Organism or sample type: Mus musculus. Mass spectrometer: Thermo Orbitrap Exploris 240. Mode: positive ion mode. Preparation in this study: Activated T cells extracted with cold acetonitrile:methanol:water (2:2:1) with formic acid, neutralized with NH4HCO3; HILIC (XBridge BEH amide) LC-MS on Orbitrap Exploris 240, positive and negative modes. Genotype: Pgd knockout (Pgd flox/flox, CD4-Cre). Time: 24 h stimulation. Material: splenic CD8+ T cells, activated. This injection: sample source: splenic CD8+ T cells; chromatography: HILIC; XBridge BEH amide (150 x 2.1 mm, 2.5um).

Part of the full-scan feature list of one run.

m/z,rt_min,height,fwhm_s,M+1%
129.091,2.67,8.4e4,4,-
288.290,2.69,5.7e5,4,-
190.090,2.69,5.5e5,7,-
217.171,2.69,4.3e5,4,18
330.191,2.69,3.4e5,6,-
252.939,2.69,3.0e5,13,-
214.180,2.69,2.9e5,6,-
484.385,2.69,2.8e5,5,-
634.453,2.69,2.1e5,5,-
292.276,2.69,2.1e5,5,-
642.516,2.69,2.0e5,6,-
325.285,2.69,2.0e5,4,-
301.212,2.69,1.9e5,4,-
169.122,2.69,1.3e5,21,-
498.400,2.69,1.2e5,6,-
312.001,2.69,6.8e4,10,-
178.122,2.69,6.5e4,6,-
448.233,2.71,4.8e5,6,26
476.264,2.71,4.7e5,7,31
431.207,2.71,4.5e5,4,-
210.899,2.71,3.6e5,11,-
250.941,2.71,3.4e5,13,-
200.164,2.71,3.3e5,6,-
686.542,2.71,2.4e5,4,-
665.208,2.71,1.7e5,6,-
463.131,2.71,1.5e5,12,-
223.895,2.71,1.5e5,13,-
850.252,2.71,1.4e5,8,-
766.560,2.71,1.4e5,5,-
309.108,2.71,1.4e5,8,-
470.369,2.71,1.4e5,4,-
542.427,2.71,1.2e5,6,-
688.284,2.71,1.2e5,5,-
387.104,2.71,1.1e5,5,-
762.559,2.71,1.1e5,8,-
518.369,2.71,1.1e5,6,-
213.102,2.71,1.1e5,4,-
388.269,2.71,1.0e5,6,-
269.211,2.71,1.0e5,5,-
366.249,2.71,1.0e5,12,-
360.238,2.71,9.7e4,14,-
453.189,2.71,9.0e4,4,-
492.259,2.71,8.3e4,7,-
555.176,2.71,7.2e4,7,-
332.279,2.71,6.5e4,5,-
998.290,2.71,6.5e4,6,-
241.942,2.71,6.3e4,7,-
214.895,2.71,6.0e4,7,-
254.937,2.71,5.6e4,8,-
686.232,2.72,3.0e5,6,41
212.897,2.72,3.0e5,12,-
288.253,2.72,2.9e5,6,-
174.112,2.72,2.8e5,5,-
130.966,2.72,2.7e5,16,-
331.205,2.72,2.6e5,5,-
142.086,2.72,2.6e5,5,-
528.411,2.72,2.0e5,6,-
730.568,2.72,2.0e5,5,-
678.479,2.72,2.0e5,4,-
149.013,2.72,2.0e5,11,-
702.214,2.72,1.5e5,8,-
132.965,2.72,1.5e5,13,-
192.888,2.72,1.4e5,12,-
924.270,2.72,1.4e5,8,-
243.170,2.72,1.3e5,4,-
194.886,2.72,1.3e5,11,-
456.353,2.72,1.2e5,4,-
162.009,2.72,9.4e4,10,-
586.453,2.72,9.3e4,4,-
926.270,2.72,8.8e4,7,-
151.012,2.72,8.7e4,10,-
274.941,2.72,8.3e4,11,-
353.091,2.72,7.7e4,4,-
320.207,2.72,7.0e4,9,-
276.939,2.72,6.9e4,10,-
449.338,2.72,6.1e4,6,-
134.117,2.72,5.9e4,15,-
702.537,2.74,6.5e5,5,38
716.552,2.74,6.4e5,5,38
335.106,2.74,3.8e5,13,-
123.964,2.74,2.0e5,15,-
294.191,2.74,2.0e5,5,-
207.159,2.74,1.7e5,6,-
146.117,2.74,1.5e5,5,-
538.164,2.74,1.2e5,4,-
714.263,2.74,1.2e5,10,-
514.395,2.74,1.1e5,4,-
208.169,2.74,1.0e5,16,-
308.208,2.74,9.3e4,7,-
242.175,2.74,9.0e4,4,-
186.008,2.74,8.1e4,10,-
707.104,2.76,4.1e5,5,42
368.228,2.76,2.0e5,4,-
447.201,2.76,1.9e5,6,-
437.346,2.76,1.9e5,9,-
306.192,2.76,1.8e5,6,-
780.569,2.76,1.5e5,7,55
628.195,2.76,1.5e5,11,-
442.338,2.76,1.4e5,4,-
500.380,2.76,1.3e5,4,-
